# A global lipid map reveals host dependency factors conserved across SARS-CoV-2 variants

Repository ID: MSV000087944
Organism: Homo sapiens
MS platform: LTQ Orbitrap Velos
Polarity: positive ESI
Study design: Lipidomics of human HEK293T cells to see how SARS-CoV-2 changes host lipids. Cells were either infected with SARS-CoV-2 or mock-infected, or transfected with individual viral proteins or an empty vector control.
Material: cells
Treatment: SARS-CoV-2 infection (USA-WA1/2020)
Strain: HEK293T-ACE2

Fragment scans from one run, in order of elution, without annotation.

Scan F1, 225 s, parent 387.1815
369.278 / 13, 331.238 / 4, 327.130 / 4, 281.023 / 27, 265.217 / 5, 263.147 / 16, 251.194 / 6, 127.074 / 12, 119.119 / 5, 105.052 / 100

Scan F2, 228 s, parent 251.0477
233.215 / 100, 210.050 / 9, 204.992 / 7, 195.184 / 13, 193.105 / 12, 191.149 / 12, 178.085 / 14, 175.186 / 17, 123.083 / 9, 95.108 / 9

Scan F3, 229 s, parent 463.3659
446.293 / 11, 445.170 / 95, 405.350 / 7, 403.137 / 14, 377.736 / 7, 376.374 / 100, 365.216 / 7, 344.149 / 10, 343.153 / 56, 225.239 / 7

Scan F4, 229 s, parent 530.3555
513.317 / 100, 512.407 / 8, 429.207 / 37, 279.060 / 11, 265.202 / 4, 234.983 / 29, 217.076 / 20, 191.060 / 7, 173.054 / 22, 147.061 / 7

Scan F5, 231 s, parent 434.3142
417.236 / 30, 416.249 / 71, 398.952 / 16, 397.897 / 32, 376.259 / 94, 374.921 / 15, 355.858 / 100, 312.191 / 18, 295.779 / 22, 285.342 / 16

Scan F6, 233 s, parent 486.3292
469.230 / 100, 385.166 / 35, 323.199 / 3, 279.100 / 7, 235.008 / 15, 217.081 / 17, 191.086 / 3, 173.057 / 13, 117.026 / 3, 103.007 / 9

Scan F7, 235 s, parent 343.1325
325.247 / 12, 315.823 / 15, 284.919 / 11, 283.322 / 6, 282.244 / 32, 258.877 / 100, 243.123 / 9, 240.211 / 4, 237.081 / 3, 172.901 / 6

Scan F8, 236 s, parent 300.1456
300.145 / 100, 265.266 / 1, 228.054 / 1, 217.101 / 2, 207.999 / 1, 191.867 / 1, 171.044 / 1, 94.919 / 1

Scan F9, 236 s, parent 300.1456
283.177 / 100, 282.100 / 68, 281.106 / 21, 268.186 / 11, 254.113 / 57, 241.252 / 10, 239.973 / 24, 217.081 / 52, 172.195 / 9, 154.021 / 13

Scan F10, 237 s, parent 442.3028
425.236 / 100, 423.866 / 3, 393.162 / 2, 357.203 / 2, 341.135 / 28, 279.089 / 3, 235.090 / 9, 217.204 / 8, 173.073 / 11, 102.985 / 7

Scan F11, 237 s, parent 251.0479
233.276 / 100, 215.243 / 19, 210.016 / 21, 209.095 / 19, 193.042 / 14, 181.211 / 20, 177.119 / 19, 155.184 / 14, 153.063 / 28, 99.053 / 13

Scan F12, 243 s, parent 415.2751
398.204 / 15, 397.358 / 29, 379.393 / 10, 374.230 / 16, 357.190 / 100, 356.298 / 10, 355.137 / 20, 295.203 / 15, 119.040 / 72, 117.018 / 62

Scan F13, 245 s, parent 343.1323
326.035 / 29, 325.215 / 100, 311.276 / 40, 284.925 / 27, 283.025 / 31, 282.223 / 53, 268.838 / 21, 259.115 / 88, 243.106 / 53, 240.282 / 23

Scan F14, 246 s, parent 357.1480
348.846 / 11, 341.065 / 16, 340.340 / 25, 339.220 / 100, 321.904 / 11, 311.281 / 11, 301.284 / 19, 283.170 / 27, 265.265 / 23, 233.285 / 14

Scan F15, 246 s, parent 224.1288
208.072 / 17, 207.157 / 37, 206.213 / 100, 196.224 / 7, 195.192 / 9, 182.068 / 24, 168.082 / 10, 145.049 / 7, 112.010 / 8, 68.059 / 12

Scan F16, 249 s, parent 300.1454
285.180 / 15, 283.170 / 100, 268.182 / 24, 256.139 / 21, 253.943 / 43, 240.260 / 17, 238.233 / 15, 226.012 / 32, 128.036 / 15, 116.120 / 20

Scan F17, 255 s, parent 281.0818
264.334 / 7, 263.224 / 22, 253.256 / 4, 245.287 / 8, 221.162 / 5, 207.908 / 37, 199.130 / 8, 148.048 / 7, 115.998 / 100, 88.046 / 4

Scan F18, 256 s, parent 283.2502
266.220 / 100, 265.183 / 41, 251.210 / 10, 248.260 / 65, 247.115 / 8, 241.112 / 6, 223.218 / 4, 213.112 / 5, 118.031 / 6, 116.119 / 11

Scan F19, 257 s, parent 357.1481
340.281 / 85, 339.299 / 100, 321.116 / 67, 299.245 / 25, 283.195 / 54, 265.241 / 96, 247.287 / 35, 239.120 / 44, 237.180 / 45, 169.101 / 24

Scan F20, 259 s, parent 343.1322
325.161 / 100, 311.308 / 27, 285.049 / 38, 283.161 / 41, 282.147 / 63, 243.105 / 29, 240.268 / 75, 233.116 / 17, 175.166 / 17, 95.068 / 14

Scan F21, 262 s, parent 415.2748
398.229 / 8, 397.148 / 10, 379.099 / 6, 374.165 / 6, 357.178 / 100, 356.240 / 7, 355.023 / 11, 291.298 / 6, 119.071 / 9, 117.090 / 51

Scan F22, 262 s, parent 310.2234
294.074 / 19, 237.923 / 19, 165.852 / 20, 158.171 / 21, 141.900 / 22, 141.129 / 19, 139.071 / 18, 129.110 / 20, 103.039 / 100

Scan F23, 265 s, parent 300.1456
283.283 / 100, 282.202 / 94, 265.248 / 10, 264.264 / 47, 254.239 / 84, 243.844 / 10, 241.175 / 11, 234.266 / 17, 124.139 / 13, 102.052 / 10

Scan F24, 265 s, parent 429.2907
412.218 / 32, 411.256 / 48, 397.088 / 88, 396.420 / 13, 393.148 / 11, 388.076 / 21, 371.297 / 54, 327.202 / 10, 262.289 / 13, 117.103 / 100

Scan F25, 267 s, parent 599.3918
581.331 / 5, 538.284 / 4, 499.280 / 34, 467.352 / 41, 416.174 / 37, 385.268 / 69, 302.187 / 20, 298.134 / 100, 216.081 / 45, 184.190 / 11

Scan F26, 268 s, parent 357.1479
340.964 / 33, 339.329 / 100, 321.294 / 7, 311.296 / 8, 303.210 / 9, 301.151 / 24, 298.781 / 14, 297.339 / 7, 257.243 / 7, 202.252 / 7

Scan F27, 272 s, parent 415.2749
398.161 / 7, 397.244 / 8, 374.148 / 3, 371.235 / 3, 357.182 / 56, 356.319 / 17, 355.174 / 7, 133.097 / 3, 119.124 / 6, 117.013 / 100

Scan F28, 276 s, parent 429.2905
420.829 / 12, 412.296 / 26, 411.278 / 22, 371.249 / 60, 370.200 / 22, 369.218 / 9, 344.202 / 18, 286.070 / 15, 285.084 / 9, 117.063 / 100

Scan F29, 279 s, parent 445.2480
436.748 / 27, 428.382 / 54, 409.350 / 31, 404.107 / 40, 389.392 / 27, 386.969 / 54, 385.207 / 50, 362.290 / 31, 333.144 / 100, 315.141 / 37

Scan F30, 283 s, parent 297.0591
280.169 / 7, 279.158 / 40, 278.103 / 2, 237.151 / 3, 233.173 / 2, 223.906 / 12, 148.042 / 2, 115.974 / 100, 112.078 / 2, 88.023 / 3

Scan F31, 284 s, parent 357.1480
340.100 / 37, 339.281 / 100, 325.207 / 38, 321.200 / 28, 315.133 / 18, 301.142 / 26, 299.066 / 44, 297.044 / 29, 283.164 / 80, 188.114 / 16

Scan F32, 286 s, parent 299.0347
282.261 / 6, 281.214 / 16, 280.273 / 4, 263.193 / 8, 253.210 / 3, 239.113 / 5, 225.911 / 25, 117.953 / 3, 116.031 / 9, 100.134 / 100

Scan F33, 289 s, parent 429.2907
412.277 / 47, 411.279 / 20, 393.310 / 8, 388.394 / 7, 383.273 / 7, 371.112 / 57, 369.120 / 19, 286.163 / 52, 285.108 / 42, 117.021 / 100

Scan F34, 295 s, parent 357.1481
339.192 / 94, 315.030 / 18, 303.318 / 16, 300.926 / 60, 285.178 / 16, 283.324 / 59, 279.183 / 14, 265.269 / 100, 245.189 / 18, 239.214 / 12

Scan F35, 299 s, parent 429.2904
411.411 / 10, 393.393 / 5, 388.211 / 4, 371.218 / 48, 370.140 / 7, 369.012 / 4, 367.752 / 4, 341.088 / 3, 235.085 / 2, 117.148 / 100

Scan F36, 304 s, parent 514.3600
497.233 / 100, 385.179 / 42, 279.104 / 7, 245.112 / 16, 235.019 / 22, 201.083 / 19, 191.015 / 5, 156.999 / 3, 147.028 / 3, 132.935 / 4

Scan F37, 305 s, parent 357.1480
340.894 / 25, 339.341 / 100, 315.197 / 13, 311.261 / 11, 301.161 / 21, 297.043 / 12, 283.255 / 15, 265.302 / 22, 247.301 / 24, 171.206 / 16

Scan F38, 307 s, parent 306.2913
289.215 / 52, 288.262 / 100, 278.318 / 49, 268.269 / 11, 260.074 / 22, 245.106 / 14, 235.165 / 14, 195.185 / 13, 188.208 / 15, 125.107 / 49

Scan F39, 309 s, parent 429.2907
412.200 / 2, 411.288 / 3, 371.126 / 36, 370.200 / 12, 369.164 / 2, 368.312 / 2, 289.182 / 1, 117.029 / 100

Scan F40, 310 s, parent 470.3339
453.247 / 100, 410.245 / 2, 341.182 / 33, 279.077 / 4, 265.153 / 2, 245.164 / 9, 235.052 / 11, 201.097 / 14, 177.069 / 2, 103.001 / 8

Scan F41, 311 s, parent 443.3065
434.834 / 12, 426.339 / 12, 425.403 / 22, 386.265 / 4, 385.315 / 44, 359.064 / 4, 345.426 / 4, 311.218 / 6, 148.052 / 4, 117.049 / 100

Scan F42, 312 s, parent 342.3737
325.262 / 28, 324.367 / 100, 300.300 / 16, 283.012 / 15, 282.272 / 45, 281.187 / 20, 239.176 / 22, 219.111 / 14, 202.215 / 32, 164.102 / 19

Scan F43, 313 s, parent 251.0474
233.224 / 100, 215.166 / 31, 205.196 / 9, 181.039 / 11, 153.119 / 11, 138.952 / 19, 123.041 / 12, 117.104 / 15, 113.139 / 9, 99.061 / 10

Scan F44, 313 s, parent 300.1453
283.175 / 65, 282.182 / 100, 281.250 / 8, 263.950 / 9, 241.209 / 8, 222.107 / 6, 203.077 / 5, 187.050 / 14, 169.155 / 5, 168.207 / 6

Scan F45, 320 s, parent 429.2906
420.026 / 3, 412.383 / 21, 411.295 / 43, 388.238 / 3, 371.225 / 43, 370.436 / 13, 369.148 / 5, 300.032 / 3, 299.128 / 5, 117.005 / 100

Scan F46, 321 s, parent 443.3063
434.996 / 5, 426.217 / 12, 424.848 / 6, 401.389 / 5, 387.224 / 7, 385.206 / 27, 384.433 / 16, 383.343 / 8, 358.222 / 11, 117.041 / 100

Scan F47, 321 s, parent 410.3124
405.162 / 4, 387.152 / 39, 369.142 / 26, 351.132 / 6, 330.005 / 3, 307.250 / 4, 286.340 / 2, 199.170 / 100, 197.160 / 2, 133.087 / 4

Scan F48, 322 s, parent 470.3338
461.872 / 5, 453.246 / 100, 411.122 / 8, 410.183 / 17, 341.128 / 26, 245.039 / 9, 235.104 / 6, 201.122 / 12, 191.118 / 2, 102.940 / 7

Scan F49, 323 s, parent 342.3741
325.316 / 92, 324.321 / 100, 301.141 / 10, 296.008 / 25, 282.284 / 78, 268.339 / 11, 211.090 / 20, 185.171 / 10, 178.099 / 16, 131.056 / 11

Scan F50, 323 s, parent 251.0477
233.975 / 23, 233.027 / 100, 210.149 / 22, 197.059 / 11, 195.063 / 12, 181.121 / 15, 174.928 / 16, 155.091 / 10, 141.085 / 9, 117.113 / 16

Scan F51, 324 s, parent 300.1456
283.213 / 100, 282.320 / 59, 281.259 / 10, 268.142 / 12, 264.305 / 14, 241.304 / 21, 240.268 / 15, 230.256 / 12, 224.262 / 40, 201.105 / 9

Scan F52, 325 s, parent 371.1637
371.164 / 100, 313.347 / 1, 245.804 / 1, 185.231 / 1, 177.061 / 1, 158.964 / 1, 122.143 / 1, 108.926 / 1, 106.123 / 1, 90.948 / 1

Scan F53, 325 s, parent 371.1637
354.263 / 9, 353.355 / 13, 335.336 / 7, 329.320 / 8, 259.086 / 100, 241.090 / 27, 159.001 / 10, 147.050 / 18, 129.095 / 39, 111.111 / 8

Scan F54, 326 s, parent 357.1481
340.381 / 29, 339.388 / 100, 301.125 / 25, 293.138 / 47, 287.134 / 24, 283.310 / 46, 269.227 / 25, 265.327 / 30, 254.303 / 22, 245.237 / 23

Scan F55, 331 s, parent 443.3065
426.259 / 14, 425.434 / 18, 402.410 / 17, 387.759 / 5, 385.266 / 49, 384.047 / 15, 382.840 / 5, 349.030 / 7, 323.351 / 4, 117.072 / 100

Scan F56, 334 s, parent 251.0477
233.284 / 100, 215.201 / 33, 209.933 / 20, 205.079 / 18, 181.142 / 53, 175.077 / 23, 163.052 / 23, 154.973 / 22, 137.145 / 54, 105.028 / 26

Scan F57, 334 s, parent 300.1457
283.193 / 100, 282.340 / 58, 272.188 / 12, 264.081 / 13, 258.108 / 16, 244.193 / 17, 243.130 / 19, 241.200 / 12, 240.250 / 10, 238.214 / 15

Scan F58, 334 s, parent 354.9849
337.254 / 100, 336.357 / 52, 309.262 / 24, 299.209 / 61, 296.155 / 21, 295.002 / 41, 291.108 / 53, 255.130 / 23, 199.091 / 28, 103.133 / 39

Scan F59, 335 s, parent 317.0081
299.262 / 32, 282.227 / 7, 271.160 / 12, 188.088 / 10, 158.932 / 7, 150.007 / 89, 147.987 / 95, 118.085 / 23, 117.081 / 10, 115.981 / 100

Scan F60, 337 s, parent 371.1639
355.128 / 12, 354.236 / 11, 353.257 / 57, 311.061 / 25, 283.264 / 11, 259.175 / 100, 241.209 / 34, 159.071 / 11, 147.073 / 37, 129.042 / 62

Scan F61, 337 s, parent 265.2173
247.158 / 94, 229.142 / 100, 219.086 / 7, 209.179 / 4, 207.164 / 8, 206.073 / 61, 191.158 / 9, 165.156 / 5, 159.079 / 23, 151.121 / 4

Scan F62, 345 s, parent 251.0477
233.769 / 11, 233.153 / 100, 215.137 / 22, 209.165 / 18, 205.184 / 8, 191.236 / 18, 189.209 / 6, 175.226 / 7, 137.117 / 12, 135.030 / 6

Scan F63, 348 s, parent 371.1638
354.132 / 8, 353.102 / 11, 315.161 / 9, 309.313 / 9, 265.300 / 7, 259.154 / 100, 241.107 / 23, 146.949 / 20, 133.008 / 8, 129.015 / 51

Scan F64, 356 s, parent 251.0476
233.200 / 100, 223.192 / 7, 215.100 / 18, 209.126 / 12, 181.220 / 48, 180.156 / 7, 153.113 / 7, 117.089 / 8, 115.081 / 8, 101.041 / 7

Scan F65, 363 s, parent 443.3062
426.348 / 4, 425.156 / 9, 407.315 / 4, 402.127 / 7, 385.907 / 2, 385.227 / 52, 383.686 / 6, 382.909 / 8, 275.310 / 2, 117.048 / 100

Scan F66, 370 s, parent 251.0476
234.096 / 20, 233.060 / 100, 210.005 / 34, 205.129 / 17, 192.959 / 21, 151.158 / 24, 135.095 / 14, 132.901 / 14, 117.138 / 19, 81.084 / 14

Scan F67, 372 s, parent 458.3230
450.348 / 8, 449.674 / 100, 441.165 / 26, 427.288 / 3, 400.385 / 4, 396.797 / 2, 386.679 / 75, 378.460 / 2, 263.250 / 1, 117.039 / 5

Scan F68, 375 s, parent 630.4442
613.411 / 100, 473.244 / 43, 429.287 / 5, 385.213 / 5, 279.128 / 12, 273.161 / 25, 235.051 / 31, 229.180 / 25, 191.069 / 8, 147.049 / 5

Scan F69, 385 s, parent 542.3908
525.348 / 100, 524.079 / 4, 385.195 / 54, 279.099 / 6, 273.142 / 19, 235.076 / 20, 229.163 / 20, 191.027 / 4, 146.990 / 4, 133.002 / 4

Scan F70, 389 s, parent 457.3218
440.204 / 6, 439.320 / 12, 421.365 / 4, 416.276 / 5, 399.297 / 30, 398.457 / 14, 397.298 / 11, 357.200 / 3, 229.093 / 2, 117.048 / 100

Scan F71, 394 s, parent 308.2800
291.224 / 4, 214.110 / 5, 176.111 / 23, 171.121 / 76, 143.089 / 6, 133.105 / 8, 129.074 / 100, 115.094 / 5, 102.073 / 4, 90.870 / 4

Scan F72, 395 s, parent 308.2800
291.240 / 100, 290.240 / 9, 280.225 / 2, 238.221 / 5, 218.137 / 28, 179.210 / 2, 176.190 / 37, 171.115 / 23, 129.044 / 20, 102.125 / 7

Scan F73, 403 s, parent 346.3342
328.231 / 9, 272.257 / 84, 254.254 / 100, 163.150 / 8, 158.190 / 10, 149.140 / 11, 135.072 / 16, 121.078 / 12, 111.122 / 9, 81.110 / 8

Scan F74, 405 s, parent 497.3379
480.331 / 74, 479.080 / 34, 462.080 / 9, 455.997 / 8, 441.223 / 17, 439.403 / 17, 438.147 / 20, 437.272 / 31, 426.231 / 100, 273.113 / 7

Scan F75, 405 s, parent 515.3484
506.544 / 30, 498.430 / 37, 497.539 / 54, 496.689 / 55, 457.366 / 20, 456.659 / 20, 444.330 / 27, 426.256 / 100, 421.095 / 17, 295.243 / 15

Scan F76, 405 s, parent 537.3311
537.330 / 14, 481.288 / 3, 466.294 / 100, 448.283 / 10, 346.335 / 19, 266.026 / 5, 210.002 / 7, 195.005 / 5, 192.004 / 26, 120.967 / 8

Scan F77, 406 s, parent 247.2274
225.284 / 4, 158.056 / 5, 155.135 / 4, 149.821 / 4, 140.941 / 4, 134.953 / 4, 124.087 / 100, 114.935 / 5, 107.070 / 5, 104.976 / 4

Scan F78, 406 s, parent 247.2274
230.196 / 2, 229.006 / 4, 206.169 / 3, 191.178 / 6, 177.226 / 3, 149.195 / 5, 135.075 / 7, 124.058 / 100, 107.015 / 60, 95.025 / 2

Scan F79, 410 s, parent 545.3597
503.215 / 47, 485.204 / 93, 290.197 / 26, 289.193 / 15, 185.991 / 27, 185.077 / 23, 184.074 / 100, 167.980 / 67, 105.111 / 12, 104.108 / 48

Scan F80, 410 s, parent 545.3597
529.604 / 3, 528.439 / 23, 527.358 / 38, 503.412 / 4, 486.343 / 4, 485.236 / 100, 346.401 / 6, 290.361 / 3, 184.035 / 12, 168.040 / 6

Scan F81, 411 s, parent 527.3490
518.393 / 23, 510.388 / 100, 509.282 / 63, 476.395 / 10, 413.146 / 11, 386.314 / 42, 328.303 / 21, 327.287 / 24, 289.218 / 16, 255.277 / 14

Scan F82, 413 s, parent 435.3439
418.255 / 100, 417.380 / 67, 403.264 / 44, 399.355 / 49, 397.103 / 42, 393.974 / 47, 375.196 / 85, 341.131 / 39, 335.244 / 42, 245.305 / 35

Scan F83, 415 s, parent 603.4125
594.548 / 24, 586.380 / 49, 585.435 / 100, 571.289 / 68, 560.146 / 15, 545.372 / 14, 527.457 / 32, 509.093 / 14, 503.261 / 16, 484.241 / 41

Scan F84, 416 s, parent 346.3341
329.142 / 9, 328.392 / 9, 327.763 / 5, 272.261 / 22, 254.203 / 100, 219.120 / 9, 216.931 / 24, 136.181 / 12, 121.103 / 13, 97.059 / 8

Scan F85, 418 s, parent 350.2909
227.202 / 1, 218.158 / 8, 171.121 / 100, 144.121 / 3, 143.089 / 11, 135.084 / 5, 133.105 / 13, 117.074 / 2, 115.094 / 7

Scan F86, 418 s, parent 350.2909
333.262 / 100, 332.376 / 15, 294.276 / 1, 218.111 / 96, 171.087 / 95, 159.121 / 1, 144.155 / 6, 143.121 / 6, 117.147 / 1, 115.108 / 3

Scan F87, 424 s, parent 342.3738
325.197 / 100, 324.073 / 76, 307.218 / 22, 299.268 / 21, 284.145 / 41, 282.302 / 44, 219.118 / 16, 216.175 / 13, 213.132 / 24, 131.991 / 29

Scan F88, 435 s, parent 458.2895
441.322 / 100, 440.655 / 11, 417.213 / 3, 399.264 / 12, 398.158 / 14, 301.190 / 12, 273.229 / 3, 229.256 / 4, 195.153 / 3, 151.110 / 2

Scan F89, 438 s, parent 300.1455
300.146 / 100, 282.279 / 2, 268.290 / 1, 268.264 / 3, 132.988 / 1, 126.102 / 1, 119.925 / 1, 112.003 / 1

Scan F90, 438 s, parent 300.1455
285.214 / 6, 283.301 / 67, 282.347 / 100, 271.109 / 5, 268.264 / 88, 254.277 / 18, 238.124 / 14, 225.110 / 7, 207.063 / 8, 159.074 / 7

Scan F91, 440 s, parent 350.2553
350.255 / 11, 218.158 / 8, 171.121 / 100, 144.120 / 2, 143.089 / 9, 135.084 / 5, 133.105 / 10, 117.073 / 2, 115.094 / 8, 105.073 / 1

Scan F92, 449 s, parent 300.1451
283.203 / 80, 282.041 / 100, 271.237 / 11, 265.193 / 19, 264.129 / 11, 243.247 / 10, 240.204 / 19, 198.210 / 16, 175.044 / 9, 75.988 / 9

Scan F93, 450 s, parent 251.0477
233.253 / 100, 232.204 / 13, 215.119 / 12, 209.955 / 11, 208.966 / 19, 207.062 / 13, 195.095 / 9, 193.011 / 37, 169.021 / 18, 149.124 / 17

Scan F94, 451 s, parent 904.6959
887.508 / 100, 886.550 / 17, 885.621 / 18, 407.282 / 9, 405.307 / 12, 349.248 / 9, 347.119 / 20, 289.043 / 11, 233.148 / 19, 231.049 / 40

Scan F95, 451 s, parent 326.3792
326.380 / 100, 186.223 / 5

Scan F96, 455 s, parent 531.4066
531.406 / 2, 513.398 / 3, 186.079 / 28, 185.078 / 40, 184.103 / 1, 184.095 / 1, 184.074 / 100, 125.001 / 1, 104.107 / 3

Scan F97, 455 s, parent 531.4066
513.426 / 100, 511.401 / 4, 186.054 / 25, 185.041 / 35, 184.034 / 77, 124.913 / 1

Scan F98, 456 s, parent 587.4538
578.735 / 8, 569.457 / 100, 568.375 / 10, 567.315 / 32, 551.506 / 23, 529.452 / 29, 526.779 / 13, 511.599 / 7, 451.273 / 6, 242.079 / 8

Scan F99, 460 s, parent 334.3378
242.294 / 3, 241.306 / 100, 92.078 / 7, 91.079 / 13

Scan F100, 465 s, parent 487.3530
469.291 / 14, 347.022 / 36, 346.411 / 100

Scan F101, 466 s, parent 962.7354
945.764 / 100, 944.945 / 40, 943.715 / 15, 715.506 / 20, 599.409 / 19, 347.141 / 17, 291.071 / 21, 289.246 / 19, 233.110 / 40, 231.137 / 29

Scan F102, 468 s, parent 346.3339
272.265 / 100, 271.296 / 8, 254.230 / 54, 149.136 / 15, 136.119 / 7, 135.043 / 26, 121.054 / 17, 107.058 / 7, 97.101 / 6, 81.051 / 8

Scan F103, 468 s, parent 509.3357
509.335 / 12, 466.294 / 100, 448.284 / 3, 368.317 / 11, 346.335 / 97, 346.305 / 2, 195.004 / 4, 164.009 / 74, 145.998 / 6, 120.967 / 54

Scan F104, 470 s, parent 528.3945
519.455 / 3, 511.466 / 100, 510.474 / 71, 506.535 / 20, 497.363 / 4, 496.005 / 2, 482.326 / 2, 184.065 / 39, 125.071 / 2

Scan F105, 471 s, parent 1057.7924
543.417 / 1, 530.405 / 3, 529.401 / 100, 528.396 / 2, 511.391 / 14, 346.335 / 2, 258.111 / 2, 184.074 / 68, 125.000 / 1, 104.107 / 48

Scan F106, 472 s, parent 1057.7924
632.485 / 13, 631.828 / 2, 543.389 / 4, 530.392 / 1, 529.628 / 100, 528.570 / 5, 511.374 / 11

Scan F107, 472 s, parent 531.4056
531.407 / 21, 513.397 / 9, 348.341 / 2, 186.078 / 25, 185.078 / 38, 184.074 / 100, 125.000 / 1, 106.112 / 2, 105.110 / 15, 104.107 / 48

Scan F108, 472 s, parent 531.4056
513.399 / 100, 512.409 / 29, 511.465 / 5, 186.021 / 6, 185.007 / 11, 184.005 / 25

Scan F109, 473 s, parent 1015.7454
1003.981 / 53, 997.949 / 7, 887.433 / 23, 872.595 / 5, 762.691 / 13, 574.327 / 22, 542.458 / 9, 529.419 / 100, 459.269 / 12, 371.209 / 19

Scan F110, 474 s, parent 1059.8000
531.407 / 42, 530.404 / 72, 529.401 / 47, 512.394 / 9, 511.390 / 7, 186.078 / 6, 185.078 / 18, 184.074 / 100, 105.110 / 13, 104.107 / 73

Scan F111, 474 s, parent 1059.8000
634.466 / 8, 633.454 / 29, 632.469 / 19, 544.353 / 7, 543.376 / 6, 531.333 / 27, 530.343 / 100, 529.361 / 88, 512.364 / 14, 511.343 / 14

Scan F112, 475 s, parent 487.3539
470.329 / 12, 347.340 / 100, 346.386 / 12

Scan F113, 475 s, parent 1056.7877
1056.787 / 1, 543.416 / 1, 529.402 / 100, 528.396 / 100, 527.388 / 2, 511.391 / 8, 510.385 / 9, 258.111 / 2, 184.074 / 56, 104.107 / 52

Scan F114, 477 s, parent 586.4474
569.477 / 38, 568.526 / 20, 530.454 / 11, 528.481 / 100, 527.581 / 12, 449.719 / 10, 403.343 / 15, 372.131 / 10, 315.032 / 9, 229.114 / 11

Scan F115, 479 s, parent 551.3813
551.383 / 12, 492.309 / 100, 346.335 / 3, 146.982 / 6, 104.107 / 53

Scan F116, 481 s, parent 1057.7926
530.404 / 73, 529.401 / 67, 512.396 / 11, 511.389 / 10, 346.338 / 3, 258.112 / 3, 185.078 / 9, 184.074 / 100, 105.111 / 5, 104.107 / 78

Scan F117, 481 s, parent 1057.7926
633.543 / 26, 632.440 / 23, 551.431 / 7, 544.397 / 5, 543.433 / 8, 530.336 / 82, 529.337 / 100, 528.687 / 7, 512.456 / 18, 511.410 / 13

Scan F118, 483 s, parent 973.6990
488.445 / 1, 487.329 / 100, 469.353 / 17, 346.314 / 13
